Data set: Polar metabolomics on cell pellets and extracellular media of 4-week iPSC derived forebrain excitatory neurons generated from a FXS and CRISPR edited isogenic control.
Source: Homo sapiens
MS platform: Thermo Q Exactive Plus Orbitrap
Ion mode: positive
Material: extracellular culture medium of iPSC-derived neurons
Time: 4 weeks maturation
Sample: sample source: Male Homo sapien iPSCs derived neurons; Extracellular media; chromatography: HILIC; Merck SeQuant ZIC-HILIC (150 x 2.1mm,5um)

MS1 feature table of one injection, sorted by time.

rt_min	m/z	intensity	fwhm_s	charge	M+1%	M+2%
3.80	186.076	5.6e4	10	-	-	-
3.80	221.074	4.9e4	26	-	-	-
3.80	208.170	4.8e4	60	-	-	-
3.82	170.096	1.9e5	13	-	-	-
3.82	220.056	1.3e5	23	-	-	-
3.82	284.961	8.2e4	72	-	-	-
3.82	234.185	7.0e4	121	-	-	-
3.82	286.958	6.9e4	94	-	-	-
3.82	436.342	5.1e4	59	-	-	-
3.82	148.116	4.9e4	20	-	-	-
3.85	377.145	1.4e5	20	-	-	-
3.85	122.060	1.3e5	19	-	-	-
3.85	176.092	1.0e5	35	-	-	-
3.85	339.264	6.5e4	56	-	-	-
3.85	240.180	5.4e4	26	-	-	-
3.85	907.257	4.2e4	12	-	-	-
3.87	167.082	1.3e5	23	-	-	-
3.87	150.078	6.5e4	88	-	-	-
3.87	191.180	6.0e4	52	-	-	-
3.87	208.118	5.2e4	23	-	-	-
3.87	252.159	4.1e4	22	-	-	-
3.87	211.200	3.5e4	13	-	-	-
3.90	117.066	8.4e4	116	-	-	-
3.90	296.052	6.7e4	68	-	-	-
3.90	151.062	6.6e4	32	-	-	-
3.90	117.091	4.3e4	37	-	-	-
3.92	234.918	8.8e4	56	-	-	-
3.92	130.050	7.5e4	32	-	-	-
3.92	180.088	5.8e4	27	-	-	-
3.92	232.119	5.2e4	35	-	-	-
3.92	232.181	3.9e4	12	-	-	-
3.92	286.238	3.6e4	10	-	-	-
3.94	217.118	1.8e5	23	-	-	-
3.94	245.150	4.5e4	12	-	-	-
3.97	143.154	2.8e5	36	-	-	-
3.97	133.097	7.1e4	112	-	-	-
3.97	196.108	5.0e4	30	-	-	-
3.97	760.219	3.9e4	17	-	-	-
3.99	127.050	8.6e4	104	-	-	-
3.99	166.123	3.5e4	10	-	-	-
4.02	146.154	8.6e4	50	-	-	-
4.02	312.130	6.8e4	19	-	-	-
4.02	85.029	4.4e4	9	-	-	-
4.02	532.439	4.1e4	35	-	-	-
4.04	168.077	8.8e4	145	-	-	-
4.04	142.061	7.1e4	99	-	-	-
4.04	209.154	5.7e4	14	-	-	-
4.04	311.269	4.8e4	14	-	-	-
4.04	174.149	4.2e4	13	-	-	-
4.04	417.377	4.2e4	48	-	-	-
4.04	168.069	4.0e4	10	-	-	-
4.04	188.107	3.9e4	14	-	-	-
4.04	115.076	3.0e4	14	-	-	-
4.06	137.071	1.1e5	99	-	-	-
4.06	212.033	1.0e5	76	-	-	-
4.06	85.040	9.9e4	46	-	-	-
4.06	216.159	8.2e4	22	-	-	-
4.06	127.123	8.0e4	83	-	-	-
4.06	326.280	6.3e4	49	-	-	-
4.06	183.113	5.3e4	23	-	-	-
4.06	207.124	4.8e4	53	-	-	-
4.06	113.046	4.4e4	16	-	-	-
4.06	189.123	4.3e4	35	-	-	-
4.06	306.072	3.6e4	7	-	-	-
4.09	269.100	8.1e4	32	-	-	-
4.09	453.343	6.7e4	65	-	-	-
4.09	110.097	6.3e4	66	-	-	-
4.09	254.175	4.6e4	39	-	-	-
4.09	382.877	3.8e4	12	-	-	-
4.11	105.045	1.4e5	48	-	-	-
4.11	127.062	5.1e4	86	-	-	-
4.11	123.081	4.9e4	27	-	-	-
4.14	238.180	4.7e4	36	-	-	-
4.14	215.103	3.5e4	20	-	-	-
4.16	400.102	5.3e5	6	-	-	-
4.16	135.117	5.2e4	36	-	-	-
4.16	234.134	5.1e4	23	-	-	-
4.16	274.910	4.5e4	16	-	-	-
4.16	188.129	4.3e4	14	-	-	-
4.16	105.070	3.9e4	20	-	-	-
4.16	237.164	3.8e4	30	-	-	-
4.18	175.098	1.5e5	98	-	-	-
4.18	183.088	9.0e4	26	-	-	-
4.18	177.114	9.0e4	76	-	-	-
4.18	167.107	3.6e4	19	-	-	-
4.18	297.242	3.4e4	12	-	-	-
4.18	196.133	3.2e4	16	-	-	-
4.21	138.066	2.3e5	101	-	-	-
4.21	144.077	6.4e4	53	-	-	-
4.21	186.944	4.0e4	29	-	-	-
4.21	353.207	3.3e4	7	-	-	-
4.23	75.056	1.3e5	106	-	-	-
4.23	102.067	1.2e5	92	-	-	-
4.23	108.056	1.2e5	42	-	-	-
4.23	141.077	9.4e4	37	-	-	-
4.23	165.077	8.1e4	132	-	-	-
4.23	192.102	5.4e4	22	-	-	-
4.23	200.092	5.4e4	35	-	-	-
4.23	88.051	5.0e4	27	-	-	-
4.23	369.428	4.9e4	22	-	-	-
4.23	139.062	4.7e4	27	-	-	-
4.23	141.085	4.6e4	13	-	-	-
4.23	212.128	4.5e4	12	-	-	-
4.23	203.184	4.1e4	10	-	-	-
4.23	182.081	4.1e4	25	-	-	-
4.23	137.090	3.4e4	16	-	-	-
4.26	187.144	5.5e4	42	-	-	-
4.26	214.108	4.4e4	14	-	-	-
4.26	178.036	3.7e4	13	-	-	-
4.28	101.035	8.6e4	66	-	-	-
4.28	191.049	6.3e4	14	-	-	-
4.28	286.310	5.5e4	76	-	-	-
4.30	112.051	2.7e5	26	-	-	-
4.30	134.027	6.6e4	10	-	-	-
4.30	343.306	5.2e4	45	-	-	-
4.30	154.061	4.2e4	25	-	-	-
4.30	209.060	4.1e4	23	-	-	-
4.30	147.055	3.5e4	19	-	-	-
4.33	128.071	2.6e5	106	-	-	-
4.33	200.103	2.2e5	17	-	-	-
4.33	280.090	4.9e4	10	-	-	-
4.33	244.067	4.3e4	10	-	-	-
4.33	327.106	3.4e4	10	-	-	-
4.35	183.076	2.9e5	14	-	-	-
4.35	258.108	6.4e4	12	-	-	-
4.35	149.092	5.8e4	14	-	-	-
4.35	133.080	5.0e4	50	-	-	-
4.35	273.051	4.7e4	14	-	-	-
4.35	324.217	3.6e4	12	-	-	-
4.35	680.480	3.6e4	9	-	-	-
4.38	222.085	4.1e5	14	1	8	-
4.38	217.068	8.4e4	12	-	-	-
4.38	307.130	7.5e4	20	-	-	-
4.38	402.126	6.3e4	25	-	-	-
4.38	186.149	4.0e4	13	-	-	-
4.38	126.075	3.0e4	9	-	-	-
4.40	251.070	1.7e5	17	-	-	-
4.40	132.066	1.2e5	22	-	-	-
4.40	269.211	6.4e4	85	-	-	-
4.40	261.135	3.9e4	7	-	-	-
4.40	215.158	3.8e4	7	-	-	-
4.40	209.154	3.7e4	13	-	-	-
4.45	202.108	3.6e5	19	-	-	-
4.45	90.056	1.5e5	30	-	-	-
4.45	221.092	1.3e5	17	-	-	-
4.45	328.139	9.3e4	17	-	-	-
4.45	168.102	5.5e4	22	-	-	-
4.45	148.116	5.2e4	30	-	-	-
4.45	181.097	5.2e4	33	-	-	-
4.45	133.076	4.7e4	42	-	-	-
4.47	88.113	3.7e5	60	-	-	-
4.47	164.067	2.2e5	91	-	-	-
4.47	134.118	1.7e5	22	-	-	-
4.47	264.082	1.5e5	17	-	-	-
4.47	405.199	8.2e4	23	-	-	-
4.47	206.081	8.1e4	19	-	-	-
4.47	353.116	7.5e4	17	-	-	-
4.47	126.078	6.2e4	14	-	-	-
4.47	112.040	5.2e4	50	-	-	-
4.47	245.150	4.9e4	20	-	-	-
4.47	324.092	4.7e4	10	-	-	-
4.47	150.092	4.7e4	40	-	-	-
4.47	759.221	4.3e4	14	-	-	-
4.47	215.103	4.3e4	13	-	-	-
4.47	74.099	3.9e4	19	-	-	-
4.50	227.085	1.3e5	19	-	-	-
4.50	193.109	9.2e4	88	-	-	-
4.50	152.107	5.0e4	43	-	-	-
4.50	197.129	4.9e4	53	-	-	-
4.50	709.514	4.3e4	13	-	-	-
4.50	97.085	4.2e4	9	-	-	-
4.50	200.165	3.5e4	10	-	-	-
4.52	147.113	6.1e5	141	-	-	-
4.52	184.097	1.5e5	26	-	-	-
4.52	150.103	1.5e5	84	-	-	-
4.52	179.093	1.3e5	89	-	-	-
4.52	400.888	7.6e4	12	-	-	-
4.52	205.108	7.4e4	40	-	-	-
4.52	166.975	6.3e4	76	-	-	-
4.52	125.038	6.1e4	50	-	-	-
4.52	155.107	5.5e4	14	-	-	-
4.52	221.116	5.0e4	7	-	-	-
4.52	140.959	4.9e4	23	-	-	-
4.52	168.069	4.5e4	17	-	-	-
4.52	240.142	4.5e4	26	-	-	-
4.52	256.059	4.2e4	16	-	-	-
4.54	139.018	1.9e5	91	-	-	-
4.54	216.232	1.6e5	116	-	-	-
4.54	103.087	7.9e4	118	-	-	-
4.54	290.153	5.9e4	17	-	-	-
4.54	97.992	5.5e4	39	-	-	-
4.57	127.087	7.1e5	154	-	-	-
4.57	123.041	3.5e5	91	-	-	-
4.57	87.092	2.4e5	104	-	-	-
4.57	139.087	1.5e5	98	-	-	-
4.57	153.077	1.3e5	71	-	-	-
4.57	165.102	6.3e4	115	-	-	-
4.57	232.119	6.0e4	36	-	-	-
4.57	146.060	4.4e4	7	-	-	-
4.59	111.056	5.6e5	140	-	-	-
